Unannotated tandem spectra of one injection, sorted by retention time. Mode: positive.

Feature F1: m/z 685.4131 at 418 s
   mass/charge     Height (%)
      117.0917              5
      175.1321              7
      233.1970              3
      337.1100              3
      345.0674              5
      401.1299              8
      402.1267              4
      457.1949              9
      513.2581             40
      514.2629              6
      569.3194             22
      570.3207             15
      571.3092              5
      625.3823            100
      626.3854             50
      626.4414              4
      626.4849              3
      627.3890              8
      647.3581              3

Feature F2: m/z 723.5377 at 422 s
   mass/charge     Height (%)
       87.0348             13
      117.0838             20
      137.1046             18
      175.1297             30
      186.1181              9
      231.1557              8
      233.1750             22
      234.1808             11
      242.8403              8
      333.8612              8
      365.8542             10
      439.2078             11
      473.7933              8
      495.2649             28
      549.2581             11
      549.4127              9
      551.3250             42
      552.3331             21
      588.1565              8
      607.3911             62
      608.3891             16
      609.4062             10
      661.4189              9
      661.9988              9
      663.4533            100
      664.4536             36
      665.4633              9
      685.4296             22

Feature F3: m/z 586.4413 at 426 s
   mass/charge     Height (%)
      109.0976              7
      115.0722              7
      123.1118              6
      184.0549              7
      201.0596              8
      250.0635             10
      259.0742              8
      308.2941              8
      337.1003             14
      339.9707             12
      362.1863             13
      371.9645              7
      417.1883              9
      418.2463             10
      474.3164             27
      475.3141              9
      475.3698              9
      521.1480              7
      530.3768             67
      531.3751             15
      531.4407              7
      538.0233              8
      557.9836             10
      558.0171             18
      564.5345              6
      583.5295              9
      583.5818              7
      586.4359            100

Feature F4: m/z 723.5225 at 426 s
   mass/charge     Height (%)
      117.0887             28
      137.0930              8
      159.1382             12
      233.1759             16
      244.1637              9
      267.8364              9
      292.2146              8
      306.2006             10
      349.2642             11
      408.3382             10
      411.0291             10
      438.2848              8
      439.1999             14
      447.2959              8
      495.2688             27
      496.2722             10
      551.3268             35
      552.3250             10
      586.4359             11
      607.4070             24
      608.4133             20
      609.4056             10
      638.9751              8
      663.4548            100
      664.4217             20
      664.4629             70
      665.4554             14
      685.4404             16

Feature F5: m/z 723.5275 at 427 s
   mass/charge     Height (%)
      108.0801             11
      115.0670             11
      117.0917             18
      175.1306             45
      187.9956             10
      195.1457              9
      204.1564             15
      233.1724             18
      262.1975             10
      290.1555             16
      383.1408             11
      440.2021             13
      473.2836             10
      485.3535             10
      495.2691             48
      496.8326              9
      551.3256             30
      587.2423             10
      599.4371             14
      607.3928             52
      608.3917             11
      663.4546            100
      663.6024             10
      664.4537             66
      664.5074             11
      675.9519             12
      679.2429             14
      685.4420             18

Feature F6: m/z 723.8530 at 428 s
   mass/charge     Height (%)
       87.0367              8
       99.0738              9
      101.0910              8
      115.0701             10
      117.0949             10
      166.1238             12
      175.1378             12
      193.7699              7
      214.1366              7
      224.1685              6
      233.1761             19
      262.1886              8
      347.2539              6
      431.1681              6
      439.2076             14
      467.3255              8
      495.2672             12
      496.2601              7
      500.3907              6
      551.3259             22
      552.3308              8
      584.9089              6
      607.3897             39
      608.4015             14
      663.4515            100
      664.4583             82
      665.4617             30
      685.4561             20

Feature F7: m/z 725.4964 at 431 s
   mass/charge     Height (%)
       99.0791             12
      117.0862             32
      166.1339             15
      173.0724             10
      175.1302             20
      193.7686             10
      233.1410              9
      233.1740             18
      247.8269             10
      291.8810              9
      349.2665              9
      351.1492              9
      357.2133              9
      415.2451              9
      439.2012             21
      467.3064              9
      495.2704             27
      551.3252             44
      583.3887             10
      607.3957             54
      608.3921             20
      609.3890              9
      663.4551            100
      664.4660             36
      665.4744             14
      685.4337             14
      723.8582             13
      725.5007             48

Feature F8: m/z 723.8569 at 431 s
   mass/charge     Height (%)
      117.0903             24
      137.1041             22
      155.0060              9
      175.1302             19
      204.1553             12
      233.1766             36
      261.1435             11
      269.1248             11
      318.2285             10
      329.1863             14
      349.2624             12
      387.2867              9
      389.7758              9
      468.3194              9
      495.2658             22
      496.2658             18
      541.3727             12
      544.9920              9
      551.3274             40
      555.3383             10
      607.3928             70
      608.3806             22
      609.4053             12
      663.4515            100
      664.4593             45
      685.4450             19
      686.4373             12
      720.9457             10

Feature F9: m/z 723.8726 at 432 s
   mass/charge     Height (%)
      108.0846             14
      115.0689             11
      117.0888              8
      166.1252             12
      175.1312             31
      223.0256              9
      233.1738             11
      234.1865             13
      267.1780             21
      357.2023             11
      375.9076              8
      400.2488              8
      445.2656              8
      467.3261              9
      495.2621             26
      497.2787             10
      514.7036              8
      526.8329              8
      551.3245             35
      552.3221             11
      607.3998             40
      608.4037             11
      609.4031              8
      663.4533            100
      664.4518             73
      665.4666              9
      685.4310             15
      721.4647              9

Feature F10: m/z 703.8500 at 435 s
   mass/charge     Height (%)
       87.0380             26
       99.0797             15
      101.0929             15
      108.0793             15
      115.0717             30
      117.0887            100
      133.0851             11
      137.1052             31
      157.1189             21
      166.1295             28
      175.1313             50
      204.1546             23
      224.1705             16
      233.1775             57
      253.1236             11
      273.2137             10
      291.2115             16
      349.2605             32
      365.1402             20
      367.2717             12
      371.0796             11
      531.2665             12
      532.2429             12
      572.8907             11
      587.3040             12
      643.3642             18
      644.3762             20
      679.0171             13

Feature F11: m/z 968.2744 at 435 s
   mass/charge     Height (%)
      221.0837             15
      223.0663             15
      239.1013             16
      281.0525             18
      285.0098             11
      297.0873             11
      299.0619             46
      300.0646             13
      355.0707             87
      356.0685             23
      357.0687             20
      359.0312             34
      371.1016            100
      372.1049             32
      373.1013             17
      415.0422             11
      429.0902             87
      430.0943             20
      431.0828             15
      445.1204             74
      446.1181             15
      447.1190             25
      503.1144             10
      504.1035             14
      651.1425             12
      652.1417             11
      889.2246             24
      949.2501             18

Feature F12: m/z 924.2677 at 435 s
   mass/charge     Height (%)
      223.0625             22
      281.0508             21
      285.0098             30
      286.0131             14
      297.0768              8
      299.0638             61
      341.0175             10
      342.9982              8
      355.0703             93
      356.0659             16
      357.0630             24
      359.0254             32
      371.1002            100
      371.2229             11
      372.1014             31
      373.0964             44
      429.0548              9
      429.0892             36
      430.0902             33
      431.0891             15
      445.1300             45
      446.1295             30
      447.1117             19
      503.1042             11
      562.2242              9
      569.3810              8
      757.5133              9
      924.2580             15

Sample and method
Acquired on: maXis
Study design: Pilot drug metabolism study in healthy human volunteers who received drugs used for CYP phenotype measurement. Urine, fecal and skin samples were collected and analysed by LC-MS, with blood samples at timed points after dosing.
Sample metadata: run type: blank
Title: DrugMetabolism
Keywords: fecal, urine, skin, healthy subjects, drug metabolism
